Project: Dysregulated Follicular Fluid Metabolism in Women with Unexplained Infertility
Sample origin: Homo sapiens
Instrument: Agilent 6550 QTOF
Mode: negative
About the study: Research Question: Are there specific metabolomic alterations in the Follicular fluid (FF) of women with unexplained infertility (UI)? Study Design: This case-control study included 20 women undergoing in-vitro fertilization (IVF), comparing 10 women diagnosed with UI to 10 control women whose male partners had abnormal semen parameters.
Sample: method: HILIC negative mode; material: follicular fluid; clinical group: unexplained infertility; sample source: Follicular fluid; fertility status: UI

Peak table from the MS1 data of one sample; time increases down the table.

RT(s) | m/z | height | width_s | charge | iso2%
514 | 296.997 | 4.3e2 | 17 | - | -
515 | 224.995 | 6.9e2 | 22 | - | -
515 | 530.964 | 5.5e2 | 80 | - | -
517 | 188.999 | 4.6e2 | 17 | - | -
517 | 210.974 | 3.7e2 | 18 | - | -
519 | 226.982 | 8.9e2 | 29 | - | -
521 | 169.014 | 8.4e2 | 32 | - | -
521 | 478.092 | 2.9e2 | 12 | - | -
521 | 165.836 | 2.8e2 | 8 | - | -
524 | 242.985 | 7.2e2 | 37 | - | -
524 | 249.034 | 6.8e2 | 14 | - | -
524 | 243.117 | 4.6e2 | 13 | - | -
524 | 177.000 | 4.4e2 | 19 | - | -
524 | 247.041 | 3.4e2 | 13 | - | -
525 | 284.929 | 2.6e2 | 13 | - | -
526 | 130.042 | 4.6e2 | 14 | - | -
527 | 221.116 | 7.4e2 | 11 | - | -
527 | 221.154 | 4.8e2 | 27 | - | -
527 | 218.986 | 4.4e2 | 11 | - | -
527 | 280.980 | 4.3e2 | 11 | - | -
529 | 326.988 | 4.9e2 | 19 | - | -
529 | 194.987 | 3.4e2 | 17 | - | -
532 | 169.013 | 8.5e2 | 11 | - | -
532 | 216.990 | 6.2e2 | 79 | - | -
532 | 323.016 | 2.8e2 | 16 | - | -
534 | 122.024 | 3.6e2 | 16 | - | -
535 | 230.985 | 5.8e2 | 7 | - | -
535 | 127.002 | 5.0e2 | 31 | - | -
535 | 171.020 | 4.9e2 | 10 | - | -
535 | 236.996 | 4.4e2 | 16 | - | -
536 | 178.995 | 5.4e2 | 29 | - | -
537 | 221.119 | 8.0e2 | 60 | - | -
537 | 266.985 | 4.9e2 | 12 | - | -
537 | 214.994 | 4.5e2 | 5 | - | -
537 | 206.990 | 4.5e2 | 15 | - | -
537 | 306.998 | 4.0e2 | 18 | - | -
538 | 220.985 | 5.1e2 | 56 | - | -
538 | 202.995 | 3.9e2 | 23 | - | -
539 | 288.877 | 5.0e2 | 26 | - | -
539 | 417.002 | 2.8e2 | 14 | - | -
541 | 177.021 | 5.2e2 | 9 | - | -
541 | 171.018 | 4.4e2 | 14 | - | -
544 | 374.991 | 4.4e2 | 16 | - | -
544 | 144.870 | 3.8e2 | 20 | - | -
544 | 128.997 | 3.4e2 | 14 | - | -
546 | 276.993 | 5.1e2 | 23 | - | -
546 | 308.994 | 5.1e2 | 12 | - | -
546 | 244.982 | 3.9e2 | 13 | - | -
548 | 447.056 | 9.4e2 | 48 | - | -
548 | 181.836 | 7.5e2 | 52 | - | -
548 | 236.992 | 5.0e2 | 6 | - | -
548 | 262.997 | 4.7e2 | 35 | - | -
548 | 292.984 | 4.1e2 | 29 | - | -
549 | 166.998 | 4.7e2 | 17 | - | -
549 | 256.822 | 4.7e2 | 13 | - | -
549 | 268.993 | 3.8e2 | 10 | - | -
549 | 109.029 | 3.1e2 | 9 | - | -
550 | 125.024 | 8.1e2 | 58 | - | -
550 | 179.837 | 7.8e2 | 24 | - | -
550 | 247.026 | 6.4e2 | 19 | - | -
550 | 673.232 | 4.6e2 | 18 | - | -
550 | 309.172 | 3.2e2 | 15 | - | -
552 | 144.993 | 9.6e2 | 33 | - | -
552 | 163.003 | 6.9e2 | 40 | - | -
552 | 280.986 | 4.9e2 | 17 | - | -
552 | 294.988 | 4.4e2 | 19 | - | -
552 | 272.998 | 3.4e2 | 15 | - | -
552 | 302.987 | 2.8e2 | 12 | - | -
555 | 356.996 | 4.0e2 | 13 | - | -
555 | 178.822 | 3.3e2 | 14 | - | -
556 | 284.997 | 5.6e2 | 37 | - | -
556 | 138.860 | 4.2e2 | 44 | - | -
556 | 634.280 | 3.6e2 | 34 | - | -
558 | 274.995 | 4.9e2 | 13 | - | -
558 | 276.989 | 4.6e2 | 12 | - | -
558 | 260.998 | 4.5e2 | 17 | - | -
558 | 270.982 | 4.1e2 | 15 | - | -
558 | 370.995 | 2.6e2 | 13 | - | -
561 | 216.986 | 6.7e2 | 15 | - | -
561 | 146.986 | 4.3e2 | 16 | - | -
561 | 206.986 | 3.9e2 | 24 | - | -
561 | 114.988 | 3.9e2 | 10 | - | -
562 | 291.010 | 7.9e2 | 41 | - | -
562 | 175.829 | 6.7e2 | 46 | - | -
562 | 196.983 | 4.3e2 | 21 | - | -
562 | 186.873 | 3.5e2 | 22 | - | -
567 | 186.998 | 5.2e2 | 13 | - | -
567 | 202.995 | 4.5e2 | 12 | - | -
567 | 260.979 | 3.7e2 | 9 | - | -
567 | 332.996 | 3.0e2 | 20 | - | -
568 | 265.147 | 4.6e2 | 45 | - | -
568 | 249.037 | 4.3e2 | 18 | - | -
568 | 199.966 | 3.7e2 | 15 | - | -
570 | 163.000 | 7.3e2 | 17 | - | -
570 | 304.981 | 3.6e2 | 10 | - | -
570 | 152.999 | 3.5e2 | 14 | - | -
570 | 210.974 | 3.4e2 | 15 | - | -
571 | 224.994 | 7.3e2 | 34 | - | -
571 | 167.020 | 5.9e2 | 40 | - | -
571 | 226.995 | 5.7e2 | 17 | - | -
571 | 330.920 | 4.3e2 | 42 | - | -
571 | 373.902 | 3.9e2 | 12 | - | -
571 | 178.825 | 3.5e2 | 12 | - | -
571 | 165.836 | 3.2e2 | 6 | - | -
571 | 153.018 | 2.6e2 | 15 | - | -
572 | 247.002 | 7.1e2 | 18 | - | -
572 | 632.204 | 6.3e2 | 31 | - | -
572 | 220.985 | 6.0e2 | 14 | - | -
573 | 296.997 | 6.2e2 | 21 | - | -
573 | 178.994 | 6.0e2 | 24 | - | -
573 | 294.984 | 5.3e2 | 23 | - | -
573 | 279.006 | 3.6e2 | 15 | - | -
573 | 220.809 | 3.5e2 | 8 | - | -
573 | 164.996 | 3.3e2 | 17 | - | -
574 | 228.990 | 8.7e2 | 73 | - | -
574 | 163.839 | 8.0e2 | 20 | - | -
574 | 218.988 | 7.8e2 | 32 | - | -
574 | 276.993 | 6.4e2 | 24 | - | -
574 | 282.982 | 5.5e2 | 11 | - | -
574 | 123.008 | 5.0e2 | 91 | - | -
574 | 212.995 | 3.9e2 | 10 | - | -
574 | 201.833 | 3.5e2 | 19 | - | -
574 | 403.008 | 3.2e2 | 11 | - | -
576 | 232.986 | 6.7e2 | 25 | - | -
576 | 307.002 | 5.3e2 | 8 | - | -
576 | 145.014 | 4.9e2 | 27 | - | -
576 | 186.982 | 4.8e2 | 11 | - | -
576 | 128.008 | 3.0e2 | 8 | - | -
578 | 259.000 | 6.6e2 | 24 | - | -
578 | 191.018 | 5.2e2 | 17 | - | -
578 | 356.999 | 4.5e2 | 17 | - | -
578 | 208.985 | 4.3e2 | 11 | - | -
578 | 278.992 | 4.1e2 | 10 | - | -
578 | 387.026 | 4.0e2 | 27 | - | -
579 | 159.102 | 1.1e3 | 25 | - | -
579 | 253.827 | 4.3e2 | 11 | - | -
579 | 226.978 | 4.2e2 | 15 | - | -
579 | 126.904 | 3.9e2 | 14 | - | -
579 | 153.021 | 3.6e2 | 9 | - | -
581 | 291.006 | 7.6e2 | 6 | - | -
581 | 376.999 | 4.5e2 | 11 | - | -
581 | 194.905 | 3.9e2 | 14 | - | -
582 | 193.035 | 9.7e2 | 23 | - | -
582 | 176.998 | 6.8e2 | 11 | - | -
582 | 142.990 | 6.0e2 | 28 | - | -
582 | 177.019 | 5.7e2 | 13 | - | -
582 | 298.994 | 5.0e2 | 18 | - | -
582 | 265.850 | 3.8e2 | 13 | - | -
582 | 176.040 | 3.5e2 | 6 | - | -
583 | 125.021 | 6.4e2 | 14 | - | -
583 | 251.008 | 4.9e2 | 34 | - | -
583 | 137.024 | 4.8e2 | 53 | - | -
583 | 186.873 | 4.8e2 | 32 | - | -
583 | 212.000 | 4.2e2 | 14 | - | -
583 | 222.995 | 3.8e2 | 10 | - | -
584 | 318.985 | 3.9e2 | 17 | - | -
585 | 355.020 | 6.0e2 | 16 | - | -
585 | 336.990 | 4.9e2 | 12 | - | -
587 | 146.987 | 7.3e2 | 22 | - | -
587 | 240.989 | 6.2e2 | 11 | - | -
587 | 205.159 | 5.9e2 | 14 | - | -
587 | 306.997 | 5.6e2 | 10 | - | -
587 | 199.969 | 4.9e2 | 47 | - | -
587 | 365.003 | 3.4e2 | 7 | - | -
590 | 236.993 | 8.5e2 | 27 | - | -
590 | 294.987 | 7.0e2 | 15 | - | -
590 | 304.998 | 6.2e2 | 11 | - | -
590 | 261.814 | 4.8e2 | 39 | - | -
590 | 324.990 | 4.3e2 | 28 | - | -
591 | 300.993 | 7.1e2 | 15 | - | -
591 | 268.998 | 6.3e2 | 20 | - | -
591 | 207.002 | 4.5e2 | 12 | - | -
591 | 176.012 | 3.7e2 | 31 | - | -
591 | 371.907 | 3.2e2 | 28 | - | -
593 | 216.989 | 9.8e2 | 25 | - | -
593 | 254.986 | 8.7e2 | 44 | - | -
593 | 257.071 | 4.7e2 | 12 | - | -
593 | 172.039 | 3.3e2 | 7 | - | -
594 | 251.000 | 5.0e2 | 18 | - | -
594 | 177.039 | 4.9e2 | 28 | - | -
594 | 148.033 | 4.7e2 | 26 | - | -
595 | 255.078 | 9.1e2 | 41 | - | -
595 | 283.264 | 8.0e2 | 52 | - | -
595 | 260.997 | 5.9e2 | 9 | - | -
595 | 140.995 | 5.7e2 | 6 | - | -
595 | 273.016 | 4.0e2 | 11 | - | -
595 | 138.860 | 3.2e2 | 12 | - | -
595 | 342.981 | 2.9e2 | 14 | - | -
596 | 166.993 | 7.8e2 | 30 | - | -
596 | 196.986 | 6.3e2 | 21 | - | -
596 | 144.046 | 5.2e2 | 35 | - | -
596 | 374.993 | 4.8e2 | 17 | - | -
596 | 312.991 | 3.4e2 | 9 | - | -
597 | 145.009 | 4.2e2 | 21 | - | -
597 | 472.115 | 4.0e2 | 22 | - | -
600 | 335.040 | 5.6e2 | 29 | - | -
600 | 119.050 | 4.0e2 | 23 | - | -
600 | 564.971 | 4.0e2 | 30 | - | -
600 | 351.008 | 3.8e2 | 18 | - | -
602 | 226.994 | 1.0e3 | 28 | - | -
